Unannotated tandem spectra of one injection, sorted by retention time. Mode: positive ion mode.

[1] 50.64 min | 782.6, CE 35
strong (>30%): 671.5 503.3 724.3 765.9 723.5 586.6 766.7 725.6 737.4 520.6 521.6 753.6
medium (5-30%): 377.4 739.4 653.2 473.3 695.4 465.5 640.4 765.1 751.6 683.5

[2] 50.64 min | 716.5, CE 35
strong (>30%): 575.5

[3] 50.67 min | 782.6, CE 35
strong (>30%): 722.4
medium (5-30%): 723.5 502.4 598.5 599.6 764.5 520.4 607.9
weak (<5%): 670.5

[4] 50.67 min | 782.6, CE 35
strong (>30%): 765.7 671.7 502.4 723.4 766.9
medium (5-30%): 724.6 653.4 695.6 755.6 293.6 521.6 399.3 683.6 279.4 625.5 495.5 642.0 383.4 682.5 635.2 470.9 329.2

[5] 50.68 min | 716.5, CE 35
strong (>30%): 575.5

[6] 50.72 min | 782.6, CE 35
strong (>30%): 765.4 503.6 611.6 521.4 671.5 724.6
medium (5-30%): 737.6 433.6 579.3 723.6 695.8 586.6 382.5 539.3 461.3 483.4 623.3 673.9 696.6 603.8 629.7 581.4

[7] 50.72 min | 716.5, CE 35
strong (>30%): 575.5

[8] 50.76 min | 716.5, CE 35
strong (>30%): 575.5

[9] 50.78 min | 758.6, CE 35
strong (>30%): 739.6 645.6 646.6 647.6 740.8 644.9 496.4 502.6 723.4 651.5
medium (5-30%): 738.6 741.6 601.5 501.7 669.3 643.9 503.7 629.8 569.6 659.7 500.6 673.5

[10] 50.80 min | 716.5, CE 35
strong (>30%): 575.5

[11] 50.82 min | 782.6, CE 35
strong (>30%): 722.5 723.4
medium (5-30%): 598.5 520.4 502.5 721.7 670.5 763.9 585.7 764.8 599.6 597.6
weak (<5%): 695.6 666.5

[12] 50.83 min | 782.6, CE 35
strong (>30%): 671.6 765.8 724.5 723.8 520.2
medium (5-30%): 586.7 567.2 521.2 597.5 653.5 638.4 711.6 725.8 693.5 463.5 461.5 755.6 737.2 629.6 381.3 642.6 377.4

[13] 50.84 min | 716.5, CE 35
strong (>30%): 575.5
weak (<5%): 698.6

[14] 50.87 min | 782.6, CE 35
strong (>30%): 765.6 671.4 724.6 723.5 695.5 683.5
medium (5-30%): 635.4 766.6 521.6 763.1 708.3 600.8 747.5 685.7 502.0 555.5 569.4 653.5 481.7 721.9 638.0 435.5

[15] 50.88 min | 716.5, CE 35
strong (>30%): 575.5
medium (5-30%): 699.1

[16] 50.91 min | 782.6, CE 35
strong (>30%): 765.7 724.5 671.6 723.5
medium (5-30%): 317.2 502.3 503.3 521.4 669.3 600.9 737.6 648.7 397.4 653.6 452.6 417.3 349.4 558.6 749.3 335.1 609.1 685.7

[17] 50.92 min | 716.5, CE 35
strong (>30%): 575.5

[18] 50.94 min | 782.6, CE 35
strong (>30%): 722.5 723.5
medium (5-30%): 598.6 721.6 502.5 599.5 520.4 652.1

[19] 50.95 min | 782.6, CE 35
strong (>30%): 724.6 671.6 766.0 723.8 600.6 722.9 685.7 502.7
medium (5-30%): 481.3 621.4 653.5 739.6 747.4 395.5 503.5 763.8 479.4 633.8 539.7 443.7 611.4 551.1

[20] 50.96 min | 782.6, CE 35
strong (>30%): 766.6 767.7
medium (5-30%): 724.8 504.6 741.4 686.7 548.6 671.4 482.6 594.2 451.6 749.4 738.6 599.6 551.6 748.6 663.7 511.5 349.2 708.2 530.1 525.3

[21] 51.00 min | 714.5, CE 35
strong (>30%): 697.5 696.7 599.6
medium (5-30%): 695.6 616.4
weak (<5%): 601.5 602.7

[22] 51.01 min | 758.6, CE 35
strong (>30%): 647.5 645.6 740.7 739.2 644.8 738.4 496.4 741.6 502.7 646.5 669.5 476.7 712.9
medium (5-30%): 501.1 723.4 720.5 722.3 478.6 395.4 629.5 649.7 658.4

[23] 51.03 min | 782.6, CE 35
strong (>30%): 765.5 671.6 502.4 723.5 611.7 724.6 755.9 520.1
medium (5-30%): 503.4 525.2 511.3 421.6 737.7 527.5 467.1 608.6 547.7 636.0 461.2 685.4 664.1 586.6

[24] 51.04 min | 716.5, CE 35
strong (>30%): 575.5
weak (<5%): 698.7

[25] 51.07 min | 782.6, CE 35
strong (>30%): 766.7 724.4 767.6 643.5 522.6 612.6 696.8 502.4 644.3
medium (5-30%): 528.0 464.2 606.3 765.6 607.5 741.9 503.2 526.4 738.9 768.3 748.9 530.6 529.6

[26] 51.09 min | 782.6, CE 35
strong (>30%): 722.5 723.5
medium (5-30%): 502.3 520.5 763.6 599.5 598.5 764.6 721.6 670.6
weak (<5%): 494.4 626.4 669.9

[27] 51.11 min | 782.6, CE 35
strong (>30%): 765.6 671.7 723.1 724.3
medium (5-30%): 685.7 520.7 611.7 586.8 503.5 693.5 725.4 527.6 477.6 671.0 502.5 442.8 585.7 696.1 653.7 397.5 501.7 293.0

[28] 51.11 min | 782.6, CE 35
strong (>30%): 766.7 767.5 672.8 725.7 520.4
medium (5-30%): 724.6 748.2 740.7 738.9 248.9 347.5 540.7 503.8 643.4 469.7 502.6 252.4 611.4 587.4 532.8 504.6 735.1

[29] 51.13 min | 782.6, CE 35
strong (>30%): 722.6 723.5 722.0
medium (5-30%): 598.7 502.5 764.4 765.4 598.0 584.6 501.7 670.7 520.0 721.0
weak (<5%): 585.8 599.5 416.5

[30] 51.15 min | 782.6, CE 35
strong (>30%): 723.6 724.5 671.7 765.6 725.2 611.8
medium (5-30%): 503.6 577.4 653.5 739.4 313.6 349.2 521.5 427.2 518.5 422.8 357.4 581.3 696.4 433.5 586.9 361.3

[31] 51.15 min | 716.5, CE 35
strong (>30%): 575.5
medium (5-30%): 697.7
weak (<5%): 698.6

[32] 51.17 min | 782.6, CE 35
strong (>30%): 722.5 723.5
medium (5-30%): 598.5 721.7 502.6 763.8 764.6 670.6 599.4 520.0
weak (<5%): 584.6

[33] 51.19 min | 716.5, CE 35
strong (>30%): 575.5
medium (5-30%): 698.7

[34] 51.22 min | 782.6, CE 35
strong (>30%): 671.6 724.2 503.3 765.6 695.5 335.3
medium (5-30%): 723.2 249.0 653.5 697.2 479.5 521.4 586.6 433.5 363.4 629.8 583.4 615.2 321.2 739.5 602.5 669.5

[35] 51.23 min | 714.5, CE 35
strong (>30%): 697.4 599.5
medium (5-30%): 696.4 695.6 616.5 602.6 655.2 651.5
weak (<5%): 669.5

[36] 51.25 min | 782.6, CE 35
strong (>30%): 722.4 723.4
medium (5-30%): 764.3 502.6 598.6 765.2 520.5 599.6 735.7 638.8 763.5
weak (<5%): 558.5 595.5 737.5 607.7 592.2 721.5 494.6

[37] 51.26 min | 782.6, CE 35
strong (>30%): 671.8 723.6 765.6 503.4 724.7 739.5 593.4 695.6 737.5 725.7 709.2 766.7 553.4 681.2 653.3 712.5
medium (5-30%): 595.5 249.2 611.8 625.7 339.3 648.2

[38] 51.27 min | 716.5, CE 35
strong (>30%): 575.5

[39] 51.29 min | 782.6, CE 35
strong (>30%): 722.4 723.5
medium (5-30%): 520.4 598.5 502.4 670.6 599.5 763.8 737.6
weak (<5%): 765.5 738.7 597.6

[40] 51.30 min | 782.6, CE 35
strong (>30%): 765.1 765.8 724.5 671.6
medium (5-30%): 557.5 608.8 723.5 653.4 503.6 766.9 635.4 529.1 666.8 600.7 262.4 516.8 726.1 696.5 541.8 421.5 425.5 586.8

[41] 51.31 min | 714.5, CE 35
strong (>30%): 697.4 599.5 696.8
medium (5-30%): 695.6 616.6 602.5 317.4 573.5 510.3 655.2 679.2 698.6 459.4
weak (<5%): 568.3 441.1 651.5 625.4 670.5

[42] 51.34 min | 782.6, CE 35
strong (>30%): 724.5 765.0 671.6 765.9 503.4 521.5 391.3 581.4 433.4 639.8
medium (5-30%): 438.9 723.3 737.6 477.7 367.6 711.0 766.9 379.4 519.6 642.7 611.6 483.6

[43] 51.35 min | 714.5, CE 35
strong (>30%): 697.5 599.5 696.7
medium (5-30%): 695.5 602.6 601.6 616.6 557.6
weak (<5%): 678.6 573.7 616.0 669.5

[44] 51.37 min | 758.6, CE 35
strong (>30%): 645.6 739.5 647.5 646.5 741.5 740.5 502.5
medium (5-30%): 601.5 644.5 723.4 738.5 503.5 599.2 569.4 683.1 658.6 699.8 669.4 711.3 570.4 697.7 500.5

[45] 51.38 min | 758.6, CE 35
strong (>30%): 647.6 740.8 646.7
medium (5-30%): 741.6 496.2 601.5 699.5 697.6 701.6 478.8 503.1 714.8 502.0 477.9 696.6 447.5 497.6 698.7 600.3 279.3 659.4 713.8

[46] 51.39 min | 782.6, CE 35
strong (>30%): 765.7 671.7 723.9 595.5 765.0
medium (5-30%): 502.4 488.9 703.4 503.4 754.0 510.6 600.4 521.7 695.4 293.4 625.6 709.2 327.3 481.5 527.5 495.9 684.5

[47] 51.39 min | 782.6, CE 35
strong (>30%): 767.0 527.3 767.7 757.6 739.4 672.6 599.6 503.4 348.7 636.3 725.9 643.4 520.4 475.4 610.5 684.1 543.8 666.5
medium (5-30%): 737.9 530.1 307.3 578.9

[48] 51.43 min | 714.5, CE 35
strong (>30%): 697.4 599.6 696.6
medium (5-30%): 695.6 602.5 651.4 461.3 573.6
weak (<5%): 545.3

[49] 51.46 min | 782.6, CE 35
strong (>30%): 722.4 723.6
medium (5-30%): 670.6 736.4 764.5 599.4 520.5 598.3 502.5 550.6 747.0 695.5
weak (<5%): 526.0 481.4 334.1 567.2 506.5

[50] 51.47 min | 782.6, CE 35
strong (>30%): 765.5 723.7 724.5 671.5 520.9
medium (5-30%): 502.5 349.3 683.4 503.4 766.7 637.2 685.4 585.5 505.4 663.6 611.4 653.6 667.6 626.9 379.4 751.7 237.3

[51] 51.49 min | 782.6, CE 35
strong (>30%): 722.4 723.5
medium (5-30%): 599.5 520.4 502.4 763.7 764.5 586.1 697.7 695.4 405.7 592.7 647.2 765.3 638.9 529.6 472.2 748.8 684.3 517.4 598.6 610.9

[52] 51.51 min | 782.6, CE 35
strong (>30%): 765.2 765.8 724.6 723.4 671.7 712.7 679.4 520.9 611.4 603.7
medium (5-30%): 528.5 407.2 531.5 670.7 615.5 683.6 463.1 726.0 446.1 663.3 697.9 653.5

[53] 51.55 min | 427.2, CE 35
strong (>30%): 315.2 301.3
medium (5-30%): 167.1 189.1 409.3 267.3 209.3 171.1
weak (<5%): 237.2

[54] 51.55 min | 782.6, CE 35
strong (>30%): 765.4 737.7 527.5 671.5
medium (5-30%): 724.7 520.4 697.6 723.5 691.5 685.7 586.5 483.4 608.5 721.5 445.6 409.6 573.6 763.6 709.6 587.3 421.7 766.1

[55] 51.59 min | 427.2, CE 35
strong (>30%): 315.2 301.2 167.2
medium (5-30%): 409.4 189.0 267.1 209.0 297.3 279.2 237.2
weak (<5%): 255.3 381.1 353.2 339.2 295.2

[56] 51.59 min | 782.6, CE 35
strong (>30%): 765.4 671.7 724.5
medium (5-30%): 703.9 723.5 488.4 521.3 766.3 669.6 637.9 502.7 747.4 495.6 527.4 653.1 685.8 461.8 733.8 727.3 667.5 666.0 520.4

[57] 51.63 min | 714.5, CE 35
strong (>30%): 697.4 599.5
medium (5-30%): 696.5 695.6 655.7 616.6
weak (<5%): 345.5 698.4

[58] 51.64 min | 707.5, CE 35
strong (>30%): 377.4 689.6 661.7
medium (5-30%): 647.5 690.6 688.5 378.4 633.6 595.6 343.3 609.7 473.5 421.5 376.6 535.5 319.2 523.7 644.4 433.6 533.6 675.4 305.6

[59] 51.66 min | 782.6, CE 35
strong (>30%): 723.5 722.4
medium (5-30%): 670.7 764.6 464.6 438.7 599.7 520.5 739.0 502.5 598.7 450.5 500.5 565.3 613.3 603.6 564.4 671.8 641.2 654.7 606.5 763.6

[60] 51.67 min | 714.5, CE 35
strong (>30%): 697.3 599.5
medium (5-30%): 696.6 695.6 698.6 616.7 602.3
weak (<5%): 447.5 371.2

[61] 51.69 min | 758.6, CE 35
strong (>30%): 647.6 645.6 739.5 740.6 646.6 741.6
medium (5-30%): 571.5 478.5 738.6 669.4 722.6 699.6 475.4 569.7 529.4 601.1 496.3 644.5 483.4 723.4 670.6 709.9

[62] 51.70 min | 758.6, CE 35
strong (>30%): 647.7 741.4
medium (5-30%): 646.5 502.5 496.4 712.7 669.4 713.5 670.5 628.8 657.8 503.5 667.5 740.5 714.8 587.5 601.6 479.6 511.5
weak (<5%): 629.6 653.6 649.6

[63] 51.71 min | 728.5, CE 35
strong (>30%): 709.6 710.5 711.3 599.5
medium (5-30%): 630.7 629.7 640.5 615.5 598.9 483.5 669.7 626.6 587.5 625.6 683.3 612.6 616.5 371.4 571.5 691.9 584.8 668.6

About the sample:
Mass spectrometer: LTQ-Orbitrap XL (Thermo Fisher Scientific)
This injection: blank injection
Study: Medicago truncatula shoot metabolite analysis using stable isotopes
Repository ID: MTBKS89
